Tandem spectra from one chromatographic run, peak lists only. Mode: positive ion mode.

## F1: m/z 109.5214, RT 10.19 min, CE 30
77.999 ... 8
86.007 ... 5
87.004 ... 100
88.004 ... 9
96.009 ... 17
97.010 ... 9

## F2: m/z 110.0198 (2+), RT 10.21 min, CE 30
77.999 ... 7
86.506 ... 6
87.004 ... 100
87.506 ... 5
88.004 ... 48
96.009 ... 17
97.010 ... 50
98.512 ... 13
99.512 ... 11
106.015 ... 5
108.517 ... 3
113.963 ... 26
115.964 ... 13
116.972 ... 4
131.974 ... 16
133.974 ... 7

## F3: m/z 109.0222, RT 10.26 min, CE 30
67.055 ... 3
77.999 ... 10
86.007 ... 10
87.004 ... 100
96.009 ... 17

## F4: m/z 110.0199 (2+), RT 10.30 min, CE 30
77.999 ... 8
86.506 ... 5
87.004 ... 100
87.506 ... 4
88.004 ... 45
96.009 ... 16
97.010 ... 41
98.512 ... 12
99.512 ... 7
106.015 ... 5
113.964 ... 24
115.964 ... 11
116.972 ... 3
131.974 ... 15
133.974 ... 7

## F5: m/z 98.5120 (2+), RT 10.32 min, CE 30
53.039 ... 5
55.055 ... 15
57.034 ... 4
70.066 ... 9
71.050 ... 5
79.055 ... 22
81.070 ... 100
87.004 ... 6
100.076 ... 4
116.995 ... 3

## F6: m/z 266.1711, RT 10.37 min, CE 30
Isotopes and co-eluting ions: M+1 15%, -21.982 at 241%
266.098 ... 2
266.171 ... 100
266.250 ... 1
266.280 ... 1

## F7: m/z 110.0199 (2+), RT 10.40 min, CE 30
77.999 ... 9
86.506 ... 6
87.004 ... 100
87.506 ... 5
88.004 ... 54
96.009 ... 17
97.010 ... 45
98.512 ... 14
99.512 ... 9
106.015 ... 6
113.963 ... 22
115.964 ... 14
116.972 ... 4
131.974 ... 13
133.974 ... 6

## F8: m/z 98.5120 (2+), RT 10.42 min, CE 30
53.039 ... 4
55.055 ... 13
57.034 ... 4
67.632 ... 6
70.066 ... 8
71.050 ... 4
79.055 ... 24
81.070 ... 100
87.004 ... 5
96.841 ... 3
100.075 ... 4
116.995 ... 3

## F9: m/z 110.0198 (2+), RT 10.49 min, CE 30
77.999 ... 8
78.999 ... 3
86.506 ... 5
87.004 ... 100
87.506 ... 5
88.004 ... 55
96.009 ... 15
97.010 ... 56
98.512 ... 13
99.512 ... 13
106.015 ... 6
108.518 ... 4
113.964 ... 21
115.964 ... 18
116.972 ... 5
131.974 ... 13
133.974 ... 10

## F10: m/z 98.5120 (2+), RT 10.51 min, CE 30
53.039 ... 4
55.055 ... 13
57.034 ... 4
67.588 ... 6
70.066 ... 8
71.049 ... 3
79.055 ... 24
81.070 ... 100
87.004 ... 6
100.076 ... 5
116.995 ... 4

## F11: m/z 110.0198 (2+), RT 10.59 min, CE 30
77.999 ... 9
86.506 ... 4
87.004 ... 100
87.506 ... 5
88.004 ... 43
96.009 ... 18
97.010 ... 35
98.512 ... 16
99.512 ... 9
106.015 ... 4
113.964 ... 24
115.964 ... 11
131.974 ... 15
133.974 ... 5

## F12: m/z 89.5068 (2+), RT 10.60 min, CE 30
61.029 ... 37
70.065 ... 7
72.045 ... 40
72.081 ... 100
72.938 ... 15
74.998 ... 9
77.999 ... 6
86.506 ... 4
87.004 ... 66
88.004 ... 4
91.054 ... 8
96.010 ... 13
97.009 ... 7
98.512 ... 16
108.958 ... 9
113.964 ... 59
115.964 ... 9
116.972 ... 3
131.974 ... 42
154.989 ... 8

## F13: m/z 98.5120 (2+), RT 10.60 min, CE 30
53.039 ... 5
55.055 ... 11
57.034 ... 5
67.709 ... 8
70.066 ... 7
71.050 ... 4
79.055 ... 23
81.070 ... 100
87.004 ... 4
100.076 ... 4

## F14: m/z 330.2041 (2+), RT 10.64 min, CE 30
57.070 ... 27
67.055 ... 18
69.070 ... 21
71.086 ... 22
76.022 ... 68
76.040 ... 12
81.070 ... 32
83.086 ... 21
84.045 ... 42
85.101 ... 16
87.027 ... 15
95.086 ... 47
97.101 ... 17
109.101 ... 29
116.016 ... 22
123.116 ... 17
127.609 ... 20
130.049 ... 100
143.088 ... 29
144.011 ... 20
162.021 ... 65
176.664 ... 11
179.048 ... 42
184.072 ... 14
214.170 ... 12
226.179 ... 10
233.058 ... 10
239.235 ... 14
256.678 ... 16
292.688 ... 10
308.090 ... 13
313.272 ... 34
317.281 ... 8
335.293 ... 48
336.297 ... 12
352.320 ... 17

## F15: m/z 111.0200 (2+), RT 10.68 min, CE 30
78.999 ... 4
87.004 ... 4
87.505 ... 3
88.004 ... 100
88.503 ... 4
89.002 ... 24
97.010 ... 93
97.512 ... 3
98.007 ... 24
99.512 ... 19
100.510 ... 6
106.015 ... 8
108.517 ... 8
115.964 ... 23
116.972 ... 9
117.959 ... 6
133.974 ... 14
135.970 ... 4
138.979 ... 4

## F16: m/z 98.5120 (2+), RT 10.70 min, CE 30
53.039 ... 5
55.055 ... 14
57.034 ... 6
70.066 ... 11
71.050 ... 5
79.055 ... 25
81.070 ... 100
87.004 ... 4
96.844 ... 4
100.076 ... 5
116.995 ... 3

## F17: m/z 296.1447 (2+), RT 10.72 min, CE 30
57.070 ... 66
67.055 ... 15
69.070 ... 11
71.086 ... 59
81.070 ... 29
83.086 ... 22
85.101 ... 33
86.097 ... 17
95.086 ... 43
97.101 ... 14
104.107 ... 25
109.101 ... 24
123.117 ... 13
133.064 ... 15
136.061 ... 12
156.517 ... 17
165.523 ... 18
184.073 ... 18
193.536 ... 16
239.235 ... 13
240.098 ... 34
252.954 ... 17
256.001 ... 100
274.012 ... 17
275.632 ... 41
276.134 ... 9
279.229 ... 13
284.637 ... 17
293.642 ... 11
296.146 ... 15
312.028 ... 58
314.029 ... 16
329.177 ... 12
330.038 ... 87
331.040 ... 9
353.054 ... 10

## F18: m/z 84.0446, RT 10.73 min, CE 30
53.003 ... 4
56.050 ... 27
67.055 ... 2
84.045 ... 100

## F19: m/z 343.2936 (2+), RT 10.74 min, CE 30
86.097 ... 5
184.073 ... 48
240.231 ... 100
241.234 ... 13
264.267 ... 26
265.271 ... 5

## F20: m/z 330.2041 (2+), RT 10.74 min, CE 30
57.070 ... 56
67.055 ... 22
69.070 ... 18
71.086 ... 47
76.022 ... 64
76.040 ... 14
81.070 ... 48
83.086 ... 23
84.045 ... 43
85.101 ... 22
95.086 ... 57
96.840 ... 10
97.101 ... 20
109.101 ... 38
116.016 ... 14
123.116 ... 25
130.049 ... 100
137.132 ... 12
141.127 ... 26
142.032 ... 10
144.011 ... 13
162.021 ... 51
170.027 ... 11
176.663 ... 18
179.048 ... 56
184.072 ... 19
233.058 ... 22
239.236 ... 21
245.057 ... 10
256.678 ... 40
257.180 ... 15
308.089 ... 19
313.272 ... 44
335.292 ... 40
336.295 ... 10
352.319 ... 11

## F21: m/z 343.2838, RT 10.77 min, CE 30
57.070 ... 5
71.086 ... 4
86.097 ... 12
95.086 ... 3
124.999 ... 6
184.073 ... 89
185.076 ... 5
240.231 ... 100
241.234 ... 12
256.262 ... 3
264.267 ... 46
265.271 ... 9

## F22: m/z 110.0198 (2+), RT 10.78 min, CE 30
77.999 ... 9
86.506 ... 4
87.004 ... 100
87.506 ... 5
88.004 ... 46
96.009 ... 17
97.010 ... 46
98.512 ... 16
99.512 ... 11
106.015 ... 5
113.963 ... 25
115.964 ... 14
116.971 ... 4
131.974 ... 16
133.974 ... 7

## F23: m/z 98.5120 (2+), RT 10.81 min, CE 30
53.039 ... 4
55.055 ... 12
57.034 ... 6
57.935 ... 3
70.066 ... 10
71.049 ... 3
79.055 ... 21
81.070 ... 100
96.841 ... 5
100.076 ... 6

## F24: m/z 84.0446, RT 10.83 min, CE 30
53.003 ... 5
56.050 ... 26
67.055 ... 1
84.045 ... 100

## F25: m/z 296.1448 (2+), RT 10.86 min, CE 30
57.070 ... 41
67.055 ... 15
69.070 ... 14
71.086 ... 33
81.070 ... 22
83.086 ... 16
85.101 ... 22
86.097 ... 11
95.086 ... 30
97.101 ... 10
104.107 ... 12
109.101 ... 17
121.101 ... 6
123.117 ... 10
133.064 ... 100
135.116 ... 6
136.061 ... 15
156.518 ... 8
165.523 ... 10
184.073 ... 12
233.226 ... 6
239.236 ... 6
240.098 ... 20
252.955 ... 8
256.002 ... 61
274.011 ... 8
275.632 ... 19
276.133 ... 8
279.230 ... 17
284.637 ... 12
312.028 ... 29
314.029 ... 12
329.176 ... 6
330.039 ... 41
332.039 ... 6
353.054 ... 6

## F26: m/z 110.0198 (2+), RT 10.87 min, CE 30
69.082 ... 3
77.999 ... 6
78.999 ... 3
86.506 ... 8
87.004 ... 100
87.505 ... 6
88.004 ... 84
96.009 ... 18
97.010 ... 77
98.512 ... 15
99.512 ... 18
106.015 ... 8
108.517 ... 7
113.964 ... 25
115.964 ... 21
116.972 ... 7
131.974 ... 14
133.974 ... 13

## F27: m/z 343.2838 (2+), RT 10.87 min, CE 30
57.070 ... 5
71.086 ... 4
86.097 ... 8
124.999 ... 4
184.073 ... 100
185.076 ... 6
256.262 ... 4
262.252 ... 3
264.267 ... 52
265.271 ... 10

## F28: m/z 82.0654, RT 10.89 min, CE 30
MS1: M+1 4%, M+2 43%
53.003 ... 56
53.998 ... 14
55.055 ... 100
82.065 ... 17

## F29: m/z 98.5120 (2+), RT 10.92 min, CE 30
53.039 ... 5
55.055 ... 14
57.034 ... 6
67.814 ... 7
70.066 ... 13
71.050 ... 3
79.055 ... 23
81.070 ... 100
87.004 ... 3
100.076 ... 4

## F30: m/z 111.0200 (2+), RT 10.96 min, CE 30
78.999 ... 5
87.004 ... 4
87.506 ... 3
88.004 ... 100
89.002 ... 29
97.010 ... 100
97.512 ... 3
98.007 ... 24
99.512 ... 22
100.510 ... 4
106.015 ... 9
107.012 ... 4
108.517 ... 8
115.964 ... 27
116.972 ... 10
117.959 ... 7
133.974 ... 14
135.970 ... 4
138.980 ... 3

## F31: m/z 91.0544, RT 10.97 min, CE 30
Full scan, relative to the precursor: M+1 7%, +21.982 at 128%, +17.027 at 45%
65.039 ... 14
73.085 ... 3
89.002 ... 1
89.119 ... 1
91.054 ... 100

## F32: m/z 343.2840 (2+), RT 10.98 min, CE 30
57.070 ... 5
70.066 ... 3
71.086 ... 4
86.097 ... 10
124.999 ... 5
184.073 ... 100
185.076 ... 6
256.262 ... 4
264.267 ... 53
265.271 ... 11

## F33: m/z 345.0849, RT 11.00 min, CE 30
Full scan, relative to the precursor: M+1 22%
301.096 ... 1
345.085 ... 100

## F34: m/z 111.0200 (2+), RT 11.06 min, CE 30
78.999 ... 5
88.004 ... 100
88.506 ... 4
89.002 ... 26
97.010 ... 87
97.512 ... 4
98.007 ... 27
99.512 ... 22
100.510 ... 6
106.015 ... 10
108.517 ... 7
115.964 ... 25
116.972 ... 6
117.959 ... 6
133.974 ... 15
135.969 ... 4

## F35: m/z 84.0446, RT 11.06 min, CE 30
53.003 ... 5
56.050 ... 32
57.054 ... 1
84.045 ... 100

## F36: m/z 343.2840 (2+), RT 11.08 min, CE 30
57.070 ... 6
71.086 ... 4
86.097 ... 9
124.999 ... 5
184.073 ... 100
185.076 ... 6
256.262 ... 4
262.252 ... 3
263.255 ... 3
264.267 ... 54
265.271 ... 10

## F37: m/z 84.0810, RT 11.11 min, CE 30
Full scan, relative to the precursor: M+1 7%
53.003 ... 22
56.050 ... 100
65.888 ... 5
84.081 ... 28

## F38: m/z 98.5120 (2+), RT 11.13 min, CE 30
53.039 ... 5
55.019 ... 3
55.055 ... 14
57.034 ... 6
70.066 ... 10
71.050 ... 4
79.055 ... 26
81.070 ... 100
96.841 ... 5
100.076 ... 6
116.994 ... 3

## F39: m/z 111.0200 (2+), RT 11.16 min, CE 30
78.999 ... 4
87.004 ... 3
87.506 ... 5
88.004 ... 100
88.506 ... 3
89.002 ... 25
97.010 ... 88
98.007 ... 25
99.512 ... 19
100.510 ... 6
106.015 ... 10
108.517 ... 7
115.964 ... 24
116.972 ... 9
117.959 ... 6
133.974 ... 14
135.969 ... 3
138.980 ... 3

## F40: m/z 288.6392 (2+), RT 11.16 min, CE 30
55.055 ... 12
57.071 ... 8
67.055 ... 15
69.070 ... 21
71.086 ... 6
81.070 ... 19
83.086 ... 19
86.097 ... 27
93.070 ... 10
95.086 ... 19
97.101 ... 10
104.107 ... 24
109.101 ... 8
121.101 ... 11
123.116 ... 11
125.000 ... 9
135.116 ... 10
156.518 ... 13
165.523 ... 13
181.025 ... 13
184.073 ... 35
240.098 ... 91
241.102 ... 8
252.955 ... 16
256.002 ... 54
271.240 ... 11
274.011 ... 7
279.635 ... 9
288.640 ... 100
312.028 ... 36
330.038 ... 18
335.165 ... 11
337.181 ... 26
355.192 ... 26
356.192 ... 7
378.208 ... 7

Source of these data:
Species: Homo sapiens
Genotype: SIRT3 knockdown (shSIRT3)
Method: positive mode, HSS T3 reversed phase
Material: colorectal cancer cells
Treatment: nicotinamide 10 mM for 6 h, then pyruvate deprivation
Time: 72 h pyruvate deprivation
Strain: RKO
Title: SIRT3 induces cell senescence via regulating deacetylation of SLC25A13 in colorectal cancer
